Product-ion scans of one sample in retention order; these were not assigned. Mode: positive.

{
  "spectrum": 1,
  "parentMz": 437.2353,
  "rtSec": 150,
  "msms": [[437.237, 1000], [206.894, 105], [270.925, 99], [232.916, 91], [321.895, 84], [336.943, 80], [84.081, 77], [99.988, 77], [175.964, 77], [376.962, 77], [195.065, 75], [196.066, 73], [306.785, 71], [129.102, 70], [233.033, 70], [347.900, 70], [208.980, 68], [219.042, 68]]
}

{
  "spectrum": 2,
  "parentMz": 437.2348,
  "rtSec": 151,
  "msms": [[437.235, 1000], [325.401, 107], [158.981, 101], [247.067, 98], [383.846, 96], [134.927, 92], [235.915, 88], [200.984, 84], [149.009, 82], [196.166, 82], [112.052, 81], [243.021, 81], [130.065, 79], [235.977, 73], [212.139, 68], [406.746, 66], [318.940, 65], [356.815, 65]]
}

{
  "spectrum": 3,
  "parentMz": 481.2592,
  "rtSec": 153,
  "msms": [[481.261, 1000], [355.412, 135], [302.909, 114], [318.992, 111], [189.005, 107], [240.999, 107], [440.115, 105], [384.930, 103], [232.886, 100], [212.935, 96], [339.020, 96], [403.996, 96], [271.051, 94], [360.200, 94], [111.075, 92], [237.041, 92], [254.861, 92], [375.200, 92]]
}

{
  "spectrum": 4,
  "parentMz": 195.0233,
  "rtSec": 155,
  "msms": [[135.045, 1000], [107.049, 475], [108.054, 204], [98.059, 187], [168.924, 155], [91.057, 120], [118.959, 114], [77.040, 110], [185.052, 102], [123.946, 96], [123.077, 94], [188.973, 88], [87.938, 81], [143.924, 81], [97.066, 77], [124.984, 77], [158.930, 77], [84.958, 75]]
}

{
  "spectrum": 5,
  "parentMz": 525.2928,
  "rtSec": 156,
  "msms": [[525.288, 1000], [379.467, 101], [413.865, 98], [374.262, 96], [395.657, 96], [186.092, 87], [391.825, 86], [380.936, 84], [435.848, 82], [310.342, 81], [337.869, 81], [382.022, 81], [439.159, 81], [157.008, 74], [277.926, 74], [294.980, 74], [310.025, 72], [137.006, 70]]
}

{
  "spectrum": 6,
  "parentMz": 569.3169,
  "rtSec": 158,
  "msms": [[569.312, 1000], [300.957, 153], [477.320, 119], [173.128, 113], [383.111, 109], [345.429, 99], [346.916, 91], [113.112, 89], [175.081, 87], [421.849, 87], [387.353, 86], [413.287, 83], [343.051, 81], [136.074, 80], [187.107, 80], [200.937, 80], [260.930, 80], [268.951, 80]]
}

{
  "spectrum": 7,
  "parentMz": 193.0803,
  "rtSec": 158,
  "msms": [[135.044, 1000], [107.049, 542], [136.050, 140], [92.901, 103], [150.091, 94], [82.981, 93], [91.053, 89], [179.060, 89], [93.072, 85], [191.075, 82], [161.021, 80], [174.098, 80], [77.037, 78], [147.958, 78], [84.960, 73], [105.064, 73], [134.973, 73], [150.011, 73]]
}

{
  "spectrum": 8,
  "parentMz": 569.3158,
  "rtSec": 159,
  "msms": [[569.309, 1000], [86.095, 306], [380.817, 163], [351.007, 123], [296.933, 119], [136.078, 116], [451.753, 114], [394.427, 111], [196.108, 106], [473.883, 104], [357.915, 101], [460.222, 101], [256.030, 96], [260.947, 96], [320.968, 96], [351.949, 96], [84.959, 94], [409.023, 91]]
}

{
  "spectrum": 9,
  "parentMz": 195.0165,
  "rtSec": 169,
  "msms": [[135.044, 1000], [107.051, 717], [125.937, 167], [121.066, 160], [109.064, 133], [131.921, 130], [164.985, 130], [142.020, 123], [136.938, 118], [136.047, 115], [168.048, 113], [108.077, 108], [126.955, 101], [84.959, 98], [139.070, 98], [76.929, 93], [119.963, 93], [145.901, 91]]
}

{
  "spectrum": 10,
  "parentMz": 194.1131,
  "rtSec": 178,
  "msms": [[135.043, 1000], [107.050, 409], [136.049, 170], [194.117, 117], [164.987, 103], [117.936, 89], [123.014, 85], [98.055, 77], [159.010, 76], [132.962, 71], [138.065, 70], [116.986, 69], [167.027, 62], [82.979, 60], [112.993, 60], [169.975, 58], [92.898, 55], [84.959, 54]]
}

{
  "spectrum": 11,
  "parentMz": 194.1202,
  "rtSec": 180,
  "msms": [[135.044, 1000], [107.049, 571], [98.062, 178], [92.874, 145], [133.063, 126], [154.059, 122], [182.999, 112], [149.012, 104], [190.974, 87], [179.002, 81], [110.059, 79], [167.022, 75], [123.969, 72], [124.011, 70], [146.968, 70], [108.050, 68], [84.936, 62], [92.054, 62]]
}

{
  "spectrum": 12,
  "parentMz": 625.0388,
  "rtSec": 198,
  "msms": [[622.029, 1000], [623.033, 173], [540.005, 133], [477.989, 52], [558.015, 50], [475.994, 43], [455.989, 33], [541.010, 28], [413.975, 26], [393.974, 20], [415.970, 19], [289.941, 17], [291.936, 15], [331.956, 15], [351.958, 15], [457.983, 11], [353.955, 11], [245.938, 10]]
}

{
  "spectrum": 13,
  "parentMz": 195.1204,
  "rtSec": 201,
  "msms": [[135.044, 1000], [107.048, 205], [98.058, 101], [91.054, 87], [99.994, 64], [98.986, 62], [123.982, 59], [154.077, 54], [116.964, 48], [110.962, 46], [162.929, 46], [128.954, 43], [94.064, 42], [136.053, 42], [112.026, 37], [93.071, 33], [149.014, 33], [98.952, 31]]
}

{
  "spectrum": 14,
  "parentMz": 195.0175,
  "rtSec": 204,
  "msms": [[135.044, 1000], [107.049, 574], [136.047, 93], [84.958, 84], [146.865, 82], [119.016, 50], [178.940, 46], [86.952, 45], [136.938, 43], [118.939, 42], [108.053, 41], [152.957, 40], [174.984, 39], [98.059, 36], [139.987, 36], [166.026, 35], [98.955, 34], [101.949, 34]]
}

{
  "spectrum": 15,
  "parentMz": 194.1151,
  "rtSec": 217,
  "msms": [[107.049, 1000], [135.043, 804], [194.115, 215], [149.071, 105], [84.958, 97], [161.957, 92], [98.062, 86], [136.047, 80], [105.071, 75], [80.047, 73], [159.031, 64], [94.028, 60], [98.977, 60], [132.884, 60], [100.991, 45], [154.932, 45], [113.844, 39]]
}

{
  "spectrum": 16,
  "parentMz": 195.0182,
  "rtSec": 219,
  "msms": [[135.046, 1000], [107.049, 286], [84.959, 142], [160.992, 77], [170.022, 73], [121.996, 69], [83.942, 68], [111.024, 66], [125.109, 65], [125.017, 62], [119.001, 61], [150.071, 59], [172.977, 55], [180.988, 55], [136.046, 53], [154.077, 52], [109.930, 49], [177.004, 49]]
}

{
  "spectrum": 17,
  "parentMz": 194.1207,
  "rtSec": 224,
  "msms": [[135.044, 1000], [107.049, 530], [194.121, 175], [154.073, 143], [131.003, 127], [154.968, 95], [134.993, 86], [189.045, 82], [108.052, 66], [134.943, 64], [140.948, 64], [160.905, 64], [140.029, 62], [137.027, 61], [149.966, 61], [132.934, 57], [150.010, 57], [131.086, 45]]
}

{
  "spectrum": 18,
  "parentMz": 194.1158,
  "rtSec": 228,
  "msms": [[135.045, 1000], [107.049, 701], [84.959, 121], [175.024, 93], [153.142, 78], [136.077, 76], [164.039, 76], [159.012, 70], [95.049, 69], [101.951, 69], [194.113, 69], [149.015, 66], [134.054, 61], [158.907, 61], [135.090, 60], [136.050, 55], [79.053, 54], [91.054, 52]]
}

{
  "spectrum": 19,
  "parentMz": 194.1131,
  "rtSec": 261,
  "msms": [[107.048, 1000], [135.044, 933], [136.049, 160], [158.991, 97], [98.063, 76], [133.038, 76], [139.121, 62], [131.005, 36]]
}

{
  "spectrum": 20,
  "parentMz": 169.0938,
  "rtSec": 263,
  "msms": [[84.959, 1000], [88.977, 146], [93.049, 144], [107.049, 144], [115.005, 95], [138.003, 95], [106.060, 86], [148.899, 84], [121.075, 78], [98.974, 69]]
}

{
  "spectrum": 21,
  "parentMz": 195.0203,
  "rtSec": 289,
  "msms": [[135.044, 1000], [107.050, 300], [151.088, 82], [116.005, 67], [174.974, 64], [101.948, 56], [86.095, 53], [97.992, 50], [111.083, 50], [154.999, 48], [166.013, 48], [121.021, 46], [154.951, 44], [136.047, 43], [182.027, 37]]
}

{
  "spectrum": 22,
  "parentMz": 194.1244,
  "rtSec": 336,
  "msms": [[107.048, 1000], [135.045, 970], [136.045, 145], [106.947, 111], [92.967, 108], [112.114, 108], [147.064, 108], [164.986, 106], [77.036, 104], [124.065, 101], [120.962, 94], [151.078, 92], [161.070, 92], [121.031, 88], [136.020, 88], [167.070, 88], [176.150, 85], [154.071, 83]]
}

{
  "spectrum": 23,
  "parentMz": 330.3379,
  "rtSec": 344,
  "msms": [[88.075, 1000], [319.097, 600], [312.288, 576], [286.306, 518], [200.069, 482], [295.228, 482], [99.040, 459], [226.018, 459], [204.925, 447], [306.825, 447], [202.949, 424], [170.993, 412], [128.953, 388], [153.011, 388], [126.974, 376], [277.089, 271], [301.010, 271]]
}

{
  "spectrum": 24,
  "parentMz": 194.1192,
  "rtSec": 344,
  "msms": [[135.044, 1000], [107.051, 556], [91.054, 154], [170.940, 139], [161.047, 108], [164.055, 106], [125.070, 102], [148.017, 97], [136.046, 91], [167.038, 87], [151.099, 84], [82.933, 82], [86.956, 82], [121.052, 80], [98.974, 69], [120.944, 69], [172.995, 54]]
}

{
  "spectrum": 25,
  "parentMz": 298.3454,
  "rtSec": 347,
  "msms": [[298.344, 1000], [186.223, 492], [232.929, 104], [130.935, 101], [187.223, 101], [252.945, 95], [255.114, 95], [231.061, 93], [84.961, 90], [157.084, 90], [173.105, 78], [216.991, 78], [113.964, 75], [176.915, 73], [296.160, 71], [133.062, 69], [227.249, 67], [80.946, 65]]
}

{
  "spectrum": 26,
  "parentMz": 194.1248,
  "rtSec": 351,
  "msms": [[135.044, 1000], [107.051, 589], [93.022, 93], [160.993, 91], [84.964, 89], [91.051, 73], [151.121, 70], [98.063, 66], [105.070, 62], [147.976, 62], [152.952, 62], [134.944, 55], [106.043, 54], [168.945, 52]]
}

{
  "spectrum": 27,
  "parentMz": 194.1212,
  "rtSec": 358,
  "msms": [[135.044, 1000], [107.050, 965], [136.048, 170], [143.099, 127], [111.014, 117], [132.980, 97], [80.058, 94], [97.968, 92], [165.044, 72], [162.919, 70], [90.951, 66], [81.999, 64], [152.110, 62], [132.931, 55], [123.982, 51]]
}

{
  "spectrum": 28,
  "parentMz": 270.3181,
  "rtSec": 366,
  "msms": [[270.314, 1000], [186.222, 277], [158.099, 103], [196.128, 101], [199.068, 99], [93.067, 97], [181.138, 81], [205.041, 74], [244.181, 72], [186.193, 70], [224.016, 70], [268.201, 70], [112.912, 54]]
}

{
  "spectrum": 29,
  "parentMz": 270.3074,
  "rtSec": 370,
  "msms": [[186.221, 1000], [102.129, 422], [149.016, 260], [109.101, 231], [202.971, 220], [184.207, 202], [163.151, 179], [201.878, 150]]
}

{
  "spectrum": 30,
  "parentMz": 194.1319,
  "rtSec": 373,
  "msms": [[135.043, 1000], [107.047, 396], [136.047, 50], [135.092, 48], [192.124, 48], [125.963, 43], [134.100, 26]]
}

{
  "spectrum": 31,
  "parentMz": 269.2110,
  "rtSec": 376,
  "msms": [[186.225, 1000], [229.108, 219], [160.993, 192], [98.988, 188], [136.098, 173], [222.144, 138], [187.099, 112], [133.100, 88], [85.101, 85]]
}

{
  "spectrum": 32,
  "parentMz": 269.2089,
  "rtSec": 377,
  "msms": [[186.220, 1000], [195.023, 137], [221.070, 120], [121.100, 117], [223.091, 117], [123.020, 103], [241.086, 100], [81.069, 94], [131.000, 94], [187.219, 91], [257.092, 88], [169.090, 80]]
}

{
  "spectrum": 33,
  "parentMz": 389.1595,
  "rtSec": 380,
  "msms": [[247.048, 1000], [323.075, 614], [211.022, 531], [229.039, 301], [287.052, 287], [305.069, 149], [288.064, 136], [248.054, 125], [96.995, 114], [323.159, 112], [387.250, 110], [91.055, 107], [305.038, 107], [326.066, 107], [185.885, 105], [324.073, 99], [164.939, 96], [231.074, 94]]
}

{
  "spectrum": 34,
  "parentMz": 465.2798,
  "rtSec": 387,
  "msms": [[463.267, 1000], [465.286, 488], [225.046, 187], [128.954, 153], [410.112, 122], [259.131, 117], [165.078, 99], [378.281, 95], [359.017, 90], [184.886, 86], [200.950, 79], [340.898, 79], [368.363, 79], [117.089, 72], [174.949, 72], [329.192, 72], [242.855, 68], [159.962, 63]]
}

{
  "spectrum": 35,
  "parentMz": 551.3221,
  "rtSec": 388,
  "msms": [[551.318, 1000], [226.947, 153], [274.183, 103], [83.061, 94], [549.328, 89], [459.243, 86], [186.882, 72], [363.137, 71], [295.316, 69], [447.277, 67], [510.322, 62], [90.981, 59], [549.368, 59], [137.100, 57], [442.906, 57], [272.098, 52], [452.324, 47], [347.007, 44]]
}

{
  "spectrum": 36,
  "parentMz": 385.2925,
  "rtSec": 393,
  "msms": [[385.292, 1000], [225.041, 179], [223.062, 177], [299.059, 137], [207.031, 69], [300.061, 40], [281.047, 37], [149.048, 35], [265.020, 32], [185.897, 27], [184.898, 24], [285.007, 24], [195.000, 23], [257.151, 23], [129.071, 22], [138.817, 22], [159.010, 21], [279.996, 21]]
}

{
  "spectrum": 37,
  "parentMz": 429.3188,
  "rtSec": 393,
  "msms": [[429.319, 1000], [90.977, 155], [158.966, 98], [184.889, 40], [226.951, 29], [128.949, 17], [261.132, 16], [262.861, 16], [427.303, 16], [414.375, 13], [108.987, 13], [317.109, 13], [265.057, 12], [189.012, 12], [224.882, 11], [297.238, 10], [367.237, 10], [427.224, 10]]
}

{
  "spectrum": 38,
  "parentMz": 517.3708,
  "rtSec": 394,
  "msms": [[517.370, 1000], [124.996, 50], [515.360, 47], [148.032, 46], [307.151, 42], [233.189, 41], [90.977, 40], [141.046, 38], [251.173, 37], [299.255, 36], [384.945, 36], [264.929, 35], [151.075, 35], [375.162, 34], [184.887, 33], [315.072, 30], [271.156, 25], [307.014, 24]]
}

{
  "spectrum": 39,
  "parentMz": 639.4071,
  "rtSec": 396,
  "msms": [[639.408, 1000], [158.964, 141], [90.974, 117], [226.944, 102], [339.074, 87], [554.936, 74], [637.095, 71], [302.806, 66], [310.930, 57], [229.005, 56], [637.415, 53], [166.922, 52], [195.184, 52], [123.040, 49], [391.186, 49], [301.182, 46], [304.845, 46], [217.985, 45]]
}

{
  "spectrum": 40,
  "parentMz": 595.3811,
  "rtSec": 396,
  "msms": [[595.384, 1000], [252.877, 183], [226.950, 102], [184.890, 83], [148.952, 81], [288.966, 79], [456.832, 79], [160.925, 73], [326.000, 73], [327.243, 69], [517.106, 68], [123.041, 66], [175.005, 66], [200.965, 64], [320.862, 63], [588.822, 63], [121.029, 61], [249.105, 56]]
}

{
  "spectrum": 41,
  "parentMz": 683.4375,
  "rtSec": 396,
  "msms": [[683.440, 1000], [174.950, 122], [226.950, 117], [352.921, 94], [345.225, 92], [680.393, 82], [549.238, 76], [598.972, 76], [661.451, 71], [90.975, 69], [281.235, 69], [582.720, 67], [680.240, 67], [82.945, 65], [521.176, 59], [204.070, 57], [544.369, 57], [620.444, 57]]
}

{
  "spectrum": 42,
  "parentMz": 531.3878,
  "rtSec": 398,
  "msms": [[531.390, 1000], [529.370, 178], [200.954, 129], [335.088, 90], [90.975, 83], [80.952, 77], [228.232, 75], [280.864, 70], [148.821, 69], [395.320, 67], [190.921, 64], [226.944, 62], [322.248, 61], [464.960, 61], [128.952, 56], [226.877, 52], [84.963, 49]]
}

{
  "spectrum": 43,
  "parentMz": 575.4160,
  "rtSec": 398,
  "msms": [[575.415, 1000], [573.385, 158], [335.199, 146], [158.967, 130], [200.953, 118], [168.068, 93], [397.215, 93], [135.005, 91], [252.880, 91], [365.135, 83], [89.058, 79], [327.837, 67], [410.877, 65], [226.955, 59]]
}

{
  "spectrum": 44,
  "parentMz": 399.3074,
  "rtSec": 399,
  "msms": [[399.306, 1000], [397.299, 138], [299.128, 46], [391.813, 46], [144.857, 44], [261.151, 42], [312.316, 39], [267.151, 38], [273.254, 33], [343.307, 33], [171.135, 31], [311.291, 30], [215.140, 27], [360.301, 25], [287.128, 22], [343.220, 19]]
}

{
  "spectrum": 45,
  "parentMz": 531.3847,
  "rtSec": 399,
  "msms": [[531.388, 1000], [529.372, 52], [283.265, 45], [93.067, 38], [326.904, 36], [90.974, 35], [268.266, 33], [198.988, 30], [123.044, 29], [224.879, 28], [284.847, 23], [510.551, 23], [226.947, 22], [262.953, 22], [443.344, 21], [415.052, 20], [510.293, 20], [319.054, 19]]
}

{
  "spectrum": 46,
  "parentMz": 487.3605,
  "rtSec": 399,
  "msms": [[487.358, 1000], [283.260, 155], [485.487, 90], [484.478, 76], [200.203, 70], [228.234, 55], [485.351, 51], [255.236, 44], [285.292, 32], [229.235, 31], [236.118, 30], [371.784, 29], [240.245, 28], [102.090, 26], [256.259, 24], [184.891, 23], [224.880, 23], [332.186, 22]]
}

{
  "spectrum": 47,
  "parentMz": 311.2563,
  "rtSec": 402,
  "msms": [[311.254, 1000], [309.336, 134], [218.871, 105], [107.967, 98], [202.858, 92], [214.087, 82], [220.880, 82], [101.097, 69], [130.121, 67], [177.022, 65], [128.952, 61], [150.063, 50]]
}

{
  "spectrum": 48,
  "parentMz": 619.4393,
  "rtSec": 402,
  "msms": [[619.437, 1000], [540.007, 846], [558.013, 252], [477.993, 202], [415.967, 194], [455.990, 157], [332.940, 114], [393.969, 113], [541.005, 104], [311.957, 99], [331.956, 93], [496.004, 88], [125.993, 79], [309.952, 78], [411.991, 73], [248.920, 69], [478.970, 64], [413.974, 64]]
}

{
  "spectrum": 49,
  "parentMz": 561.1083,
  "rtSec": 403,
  "msms": [[561.112, 1000], [559.377, 363], [90.977, 343], [286.057, 183], [218.920, 156], [294.972, 153], [475.352, 141], [307.111, 137], [207.133, 130], [168.982, 126], [487.345, 122], [309.139, 114], [557.541, 114], [464.755, 92], [512.392, 80], [344.782, 76], [473.116, 76], [558.415, 76]]
}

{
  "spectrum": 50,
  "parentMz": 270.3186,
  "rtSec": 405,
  "msms": [[270.316, 1000], [186.222, 301], [218.869, 113], [184.206, 86], [123.080, 64], [123.093, 64], [210.147, 58], [133.078, 55], [231.119, 55], [187.224, 54], [230.102, 54], [241.050, 54], [85.099, 50], [226.246, 50], [268.121, 37]]
}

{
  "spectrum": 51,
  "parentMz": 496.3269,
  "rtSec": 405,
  "msms": [[226.950, 1000], [496.329, 956], [158.962, 863], [90.974, 335], [226.877, 224], [494.231, 118], [161.015, 114], [83.059, 108], [109.101, 108], [233.089, 97], [280.123, 97], [437.182, 93], [458.209, 93], [493.322, 91], [494.473, 89], [182.893, 84], [379.083, 84], [242.239, 82]]
}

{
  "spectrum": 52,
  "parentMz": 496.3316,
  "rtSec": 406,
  "msms": [[496.328, 1000], [226.953, 548], [90.977, 391], [158.964, 307], [184.883, 127], [493.238, 102], [357.242, 93], [435.284, 89], [478.993, 89], [159.966, 84], [475.304, 76], [460.289, 70], [406.991, 67], [278.182, 64], [494.466, 64], [493.390, 61], [494.225, 61], [321.238, 57]]
}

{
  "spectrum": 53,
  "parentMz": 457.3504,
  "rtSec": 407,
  "msms": [[457.349, 1000], [184.887, 111], [438.211, 82], [455.332, 77], [338.173, 64], [120.984, 63], [107.086, 60], [198.134, 57], [455.466, 55], [416.246, 54], [185.891, 49], [323.156, 49], [234.982, 45], [455.302, 44], [160.978, 41], [83.059, 39], [290.087, 39], [273.073, 36]]
}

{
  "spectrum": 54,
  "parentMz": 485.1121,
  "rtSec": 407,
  "msms": [[485.112, 1000], [228.228, 92], [109.029, 77], [79.054, 72], [272.118, 72], [95.085, 70], [482.519, 70], [80.946, 64], [83.060, 63], [311.299, 61], [331.197, 61], [401.210, 56], [178.982, 55], [300.054, 55], [425.015, 51], [482.474, 47], [123.079, 45], [379.067, 42]]
}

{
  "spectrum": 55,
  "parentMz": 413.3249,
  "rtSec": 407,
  "msms": [[413.322, 1000], [140.966, 100], [143.086, 70], [119.087, 66], [204.062, 55], [411.668, 52], [371.181, 44]]
}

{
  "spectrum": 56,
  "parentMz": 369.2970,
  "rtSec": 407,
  "msms": [[369.298, 1000], [184.889, 256], [367.296, 115], [367.183, 113], [285.009, 84], [225.038, 82], [238.113, 70], [280.949, 70], [250.991, 69], [252.883, 62], [280.877, 58], [164.933, 57], [268.265, 55], [227.121, 51], [367.238, 50], [266.998, 48], [286.015, 48], [301.208, 41]]
}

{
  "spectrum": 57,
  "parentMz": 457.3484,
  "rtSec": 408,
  "msms": [[457.349, 1000], [184.890, 144], [455.333, 79], [252.874, 60], [254.139, 51], [269.951, 51], [281.052, 51], [254.973, 49], [441.138, 49], [128.953, 46], [183.005, 46], [320.874, 45], [411.151, 40], [213.118, 38], [285.195, 37], [284.268, 30]]
}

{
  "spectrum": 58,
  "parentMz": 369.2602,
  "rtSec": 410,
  "msms": [[369.256, 1000], [184.888, 733], [295.171, 303], [269.163, 213], [297.176, 213], [179.108, 208], [169.033, 181], [283.266, 181], [89.008, 177], [111.117, 177], [252.874, 167], [128.949, 163], [327.142, 158], [199.073, 154], [301.037, 136], [367.372, 127], [367.224, 118], [352.287, 100]]
}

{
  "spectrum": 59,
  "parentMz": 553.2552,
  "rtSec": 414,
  "msms": [[553.257, 1000], [551.629, 195], [550.627, 177], [419.203, 118], [226.952, 105], [216.923, 61], [485.104, 44], [219.095, 41], [300.905, 40], [523.069, 40], [189.060, 39], [437.265, 39], [285.113, 38], [355.068, 37], [419.086, 37], [383.024, 36], [420.167, 36], [90.978, 35]]
}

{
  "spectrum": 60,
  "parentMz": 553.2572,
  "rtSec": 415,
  "msms": [[553.257, 1000], [550.635, 315], [551.631, 222], [551.376, 108], [419.180, 101], [198.125, 85], [551.343, 85], [158.964, 80], [226.953, 80], [95.088, 79], [128.955, 67], [461.290, 67], [174.958, 64], [533.329, 62], [84.063, 60], [82.949, 58], [284.292, 57], [185.885, 55]]
}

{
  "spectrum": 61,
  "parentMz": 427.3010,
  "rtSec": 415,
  "msms": [[427.305, 1000], [90.977, 477], [158.963, 346], [425.323, 182], [302.143, 123], [226.945, 76], [124.113, 74], [234.081, 71], [93.067, 69], [91.060, 68], [83.059, 65], [301.141, 62], [337.192, 61], [77.003, 58], [140.114, 58], [189.168, 55], [239.088, 55], [369.317, 55]]
}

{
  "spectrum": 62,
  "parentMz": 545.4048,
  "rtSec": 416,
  "msms": [[545.403, 1000], [158.967, 175], [543.379, 152], [226.880, 127], [258.266, 123], [542.534, 102], [543.461, 95], [95.088, 91], [461.290, 84], [202.873, 82], [265.887, 80], [147.912, 79], [81.017, 70], [128.956, 70], [429.293, 62], [90.975, 61], [224.976, 59], [252.871, 57]]
}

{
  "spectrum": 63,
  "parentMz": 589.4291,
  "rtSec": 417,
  "msms": [[589.431, 1000], [320.863, 190], [522.392, 118], [587.568, 118], [405.312, 107], [586.572, 101], [252.870, 93], [318.868, 89], [206.918, 85], [574.198, 82], [285.061, 80], [515.370, 80], [318.837, 78], [587.494, 78], [150.980, 72], [348.967, 72], [389.074, 72], [461.322, 70]]
}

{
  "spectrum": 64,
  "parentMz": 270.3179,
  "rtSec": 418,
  "msms": [[270.316, 1000], [186.221, 212], [187.224, 80], [187.095, 47], [123.076, 42], [207.061, 42], [241.153, 41], [184.212, 39], [227.261, 38], [254.248, 36], [213.116, 32], [133.099, 31], [226.136, 30], [230.143, 25], [196.122, 23]]
}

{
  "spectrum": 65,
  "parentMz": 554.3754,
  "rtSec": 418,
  "msms": [[554.372, 1000], [216.929, 225], [226.951, 148], [90.977, 141], [158.967, 134], [551.626, 118], [552.649, 102], [80.948, 75], [353.262, 73], [517.395, 73], [227.041, 70], [287.308, 68], [393.222, 66], [103.011, 64], [279.159, 64], [83.060, 62], [426.214, 62], [550.652, 62]]
}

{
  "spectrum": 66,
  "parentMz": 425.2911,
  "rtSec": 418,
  "msms": [[377.246, 1000], [90.975, 919], [84.064, 505], [328.120, 465], [179.069, 434], [189.013, 354], [221.057, 354], [240.947, 333], [367.217, 273], [378.241, 253]]
}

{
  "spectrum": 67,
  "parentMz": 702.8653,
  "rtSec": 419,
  "msms": [[226.953, 1000], [158.965, 280], [362.923, 170], [90.976, 98], [430.908, 90], [294.937, 75], [200.951, 54], [243.026, 51], [430.832, 49], [640.859, 48], [291.190, 45], [699.271, 42], [342.898, 39], [700.488, 39], [226.854, 36], [426.162, 35], [618.991, 35], [330.889, 34]]
}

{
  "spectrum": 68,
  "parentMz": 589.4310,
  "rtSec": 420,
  "msms": [[589.428, 1000], [252.878, 83], [216.924, 73], [587.542, 67], [163.131, 54], [349.174, 53], [554.866, 52], [235.102, 50], [291.153, 49], [337.330, 46], [557.979, 46], [226.957, 45], [320.862, 44], [531.374, 44], [128.953, 42], [386.277, 42], [491.942, 42], [411.092, 41]]
}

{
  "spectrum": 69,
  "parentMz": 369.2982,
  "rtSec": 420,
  "msms": [[369.296, 1000], [184.889, 233], [367.247, 87], [183.031, 73], [285.022, 65], [107.967, 61], [283.248, 54], [299.044, 53], [252.880, 51], [164.938, 48], [255.201, 44]]
}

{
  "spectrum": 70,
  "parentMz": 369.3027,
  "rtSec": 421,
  "msms": [[369.303, 1000], [285.008, 61], [96.091, 58], [367.190, 40], [90.073, 37], [307.196, 37], [298.248, 31], [322.145, 29], [184.891, 27], [186.909, 27], [90.979, 26], [281.021, 23], [281.056, 22]]
}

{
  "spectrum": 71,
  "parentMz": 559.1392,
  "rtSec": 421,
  "msms": [[559.140, 1000], [226.952, 133], [283.264, 125], [311.301, 111], [158.966, 94], [557.408, 92], [286.027, 88], [83.064, 87], [402.797, 82], [225.037, 75], [195.102, 72], [284.818, 72], [294.960, 68], [312.301, 68], [357.161, 64], [216.924, 61], [358.160, 60], [511.325, 59]]
}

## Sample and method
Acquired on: maXis
Study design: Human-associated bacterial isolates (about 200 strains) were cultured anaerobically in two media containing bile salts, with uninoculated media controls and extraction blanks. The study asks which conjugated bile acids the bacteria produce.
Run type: blank
Method: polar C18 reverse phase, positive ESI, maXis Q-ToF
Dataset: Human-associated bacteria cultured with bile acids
